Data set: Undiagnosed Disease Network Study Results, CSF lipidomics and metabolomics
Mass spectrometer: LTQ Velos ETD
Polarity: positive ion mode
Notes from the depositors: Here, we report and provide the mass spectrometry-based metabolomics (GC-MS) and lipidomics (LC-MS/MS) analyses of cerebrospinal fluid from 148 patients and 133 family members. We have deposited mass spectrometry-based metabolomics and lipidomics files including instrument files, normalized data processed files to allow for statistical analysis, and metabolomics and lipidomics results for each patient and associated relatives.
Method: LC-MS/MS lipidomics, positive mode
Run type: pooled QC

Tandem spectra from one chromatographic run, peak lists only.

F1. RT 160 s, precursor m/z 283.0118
strong (>30%): 89.0529 133.0995 177.1618 207.1678 208.2578 265.1876
medium (5-30%): 167.2030 195.1145 201.0591 209.2614 221.2382 223.1883 225.1234 237.1930 239.2042 250.2030 251.2898 266.1545

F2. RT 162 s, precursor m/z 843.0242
strong (>30%): 679.0365 761.0630
medium (5-30%): 515.0107
weak (<5%): 597.0524 677.7778 759.8994

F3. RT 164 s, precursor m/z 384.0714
strong (>30%): 283.0999 305.0859 348.3164
medium (5-30%): 123.9176 194.1122 366.3424
weak (<5%): 210.2175 224.1531 252.2050 254.2589 284.1383 297.1169 298.1477 310.2864 311.1770 324.2236 330.3344 346.2687 351.2997 352.1547 365.3148 367.3231

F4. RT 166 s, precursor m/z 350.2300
strong (>30%): 268.9423
medium (5-30%): 210.1986 234.2058 250.1679 332.2598

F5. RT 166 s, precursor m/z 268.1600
strong (>30%): 104.9925 193.1317
medium (5-30%): 186.9960
weak (<5%): 236.1369 251.2012

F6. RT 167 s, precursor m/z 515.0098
strong (>30%): 104.9925 186.9962 268.9996

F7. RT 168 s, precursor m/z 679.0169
strong (>30%): 186.9961 268.9995
medium (5-30%): 104.9925

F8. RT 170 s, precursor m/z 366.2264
strong (>30%): 194.1173 250.1169 280.1315 348.2142 364.2487
medium (5-30%): 180.1384 184.1712 208.1277 210.1318 222.1288 233.1009 234.1432 236.1689 264.2827 266.2449 278.1639 294.1215 306.1878 308.2637 322.2404 330.1990 349.2182

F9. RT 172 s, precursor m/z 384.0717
strong (>30%): 283.0983 305.1259
medium (5-30%): 194.1532 324.2462 348.2783 366.3549
weak (<5%): 123.9824 210.1591 224.1993 254.2393 284.2189 326.3163 346.3112 351.4195 352.3841 365.3229

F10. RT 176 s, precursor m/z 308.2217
strong (>30%): 290.2200 291.1945 308.2180
medium (5-30%): 273.1748
weak (<5%): 155.9942 170.1358 184.1904 196.1071 198.1270 208.1142 210.1431 222.1747 255.1775 272.2068 276.2161

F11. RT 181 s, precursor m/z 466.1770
strong (>30%): 393.0884
medium (5-30%): 154.1221 170.1187 196.0960 210.1126 277.2157 305.0962 308.2245 334.2359 337.0257 384.0701 406.1935 430.3341 434.2605 447.2332 448.2330 449.1527
weak (<5%): 205.2361 271.8564 316.2287 331.4068 414.3196

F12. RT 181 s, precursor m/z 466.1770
strong (>30%): 449.0544
medium (5-30%): 447.3332

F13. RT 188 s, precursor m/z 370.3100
strong (>30%): 231.2281 271.1912 310.2529
medium (5-30%): 213.2350 214.2624 292.2431 312.3176 334.2909 352.2925 353.2898
weak (<5%): 199.0647 291.2401 293.2425 294.1946 332.3023 335.3077

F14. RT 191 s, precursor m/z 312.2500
strong (>30%): 294.2333
medium (5-30%): 276.2095 277.2011 295.1888
weak (<5%): 183.0968

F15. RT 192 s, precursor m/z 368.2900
strong (>30%): 194.1161 224.1265 332.2209
medium (5-30%): 94.0266 151.0976 152.0691 165.1130 166.0843 180.1005 208.1316 210.1113 222.1479 238.1415 240.1220 252.1580 254.1377 268.1529 298.1071 315.1985 333.2069
weak (<5%): 282.1729 336.2140

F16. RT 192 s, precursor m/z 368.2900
strong (>30%): 194.1324 224.1302 310.3100 332.2249 350.2509 351.2166
medium (5-30%): 166.2180 180.1046 208.1596 210.1504 222.2241 238.1363 252.2438 254.1998 268.2247 282.2143 292.2429 294.2565 308.3401 325.2675 333.1583 336.2175

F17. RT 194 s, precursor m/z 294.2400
strong (>30%): 276.2709 277.2269
medium (5-30%): 170.1562 241.2423 259.2243
weak (<5%): 156.1237 184.1417 198.1456 210.2175 224.2127 231.1926 277.8993

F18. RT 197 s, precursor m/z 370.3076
strong (>30%): 334.2366
medium (5-30%): 275.2018 292.2285 293.2129 310.2394 332.2216 352.2614
weak (<5%): 156.1027 169.1346 170.1184 172.1350 197.1645 271.2018 272.2057 291.2440

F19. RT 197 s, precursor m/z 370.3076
strong (>30%): 310.2162 334.2671 352.3177
medium (5-30%): 292.3372 294.3282 312.3166 332.2954 335.2388 353.3217
weak (<5%): 169.1568 210.1887 271.3340 272.1716 307.2591 311.2250 327.3038 338.2390

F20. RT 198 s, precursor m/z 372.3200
strong (>30%): 334.2367 336.2522
medium (5-30%): 271.2023 272.2049
weak (<5%): 147.1150 186.0580 196.9010 231.1724 312.1955 354.1998

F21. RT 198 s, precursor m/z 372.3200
strong (>30%): 334.2380 336.2265 354.2298 355.1931
medium (5-30%): 272.2881 296.2461 312.2172 314.2455 337.3152 340.3219
weak (<5%): 184.1935 232.1881 271.3003 293.2113 294.2661 295.2819 310.2332 311.3036 316.3291 326.2505 327.1909 356.2090

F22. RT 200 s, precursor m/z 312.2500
strong (>30%): 294.2476
medium (5-30%): 183.1071 276.2569 277.2292 295.2209
weak (<5%): 170.1556 231.2711

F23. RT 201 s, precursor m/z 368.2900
strong (>30%): 194.1161 224.1267 332.2210
medium (5-30%): 94.0268 145.1024 151.0972 152.0689 165.1134 166.0844 179.1292 180.0999 208.1313 210.1112 240.1225 254.1377 268.1523 315.1971 333.2069 336.2168 350.2244
weak (<5%): 150.0896 280.1531

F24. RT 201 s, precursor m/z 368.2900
strong (>30%): 194.1204 224.1336 310.2387 332.2354 350.2381 351.2294
medium (5-30%): 152.1451 166.1793 180.1110 210.1504 225.1090 238.1565 240.1954 254.1351 268.1344 292.2121 294.2784 308.2578 315.2178 333.1813 334.1272 336.3303

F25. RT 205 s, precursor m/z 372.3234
strong (>30%): 334.2369 336.2523
weak (<5%): 144.0294 159.9053 200.1678 310.2767 341.8182

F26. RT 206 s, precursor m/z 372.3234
strong (>30%): 334.2392 336.2498 354.3002 355.2186
medium (5-30%): 272.2213 296.2307 312.3046 314.2307 337.2608 340.1890
weak (<5%): 155.1246 201.2578 230.1956 242.2435 243.2200 294.2157 308.9371 311.2243 313.1593 319.2095 335.2193 341.2545

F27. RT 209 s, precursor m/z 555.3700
strong (>30%): 298.1745 423.3215 555.3630
medium (5-30%): 216.0881 341.2446 497.3423
weak (<5%): 166.1478 298.8202 416.2659

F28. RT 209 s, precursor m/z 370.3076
strong (>30%): 334.2365
medium (5-30%): 183.1501 242.1521 275.2015 292.2281 293.2126 310.2389 332.2214 352.2604
weak (<5%): 224.1400 309.2559 316.2296

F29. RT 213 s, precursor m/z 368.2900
strong (>30%): 152.0688 180.1000 194.1161 210.1114 224.1268 240.1218 332.2213
medium (5-30%): 94.0265 123.0660 124.0738 130.1592 151.0972 165.1131 166.0845 208.1302 252.1231 254.1378 336.2155
weak (<5%): 179.1298 207.8683 220.1373 244.0771

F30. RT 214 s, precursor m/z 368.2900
strong (>30%): 194.1016 210.1361 224.1519 310.2690 332.2444 350.2368 351.2079
medium (5-30%): 152.1808 166.0930 180.1015 211.1021 225.1948 240.1062 254.2379 268.1818 282.2525 292.1185 294.3189 308.2986 333.2817 334.3159 336.2675
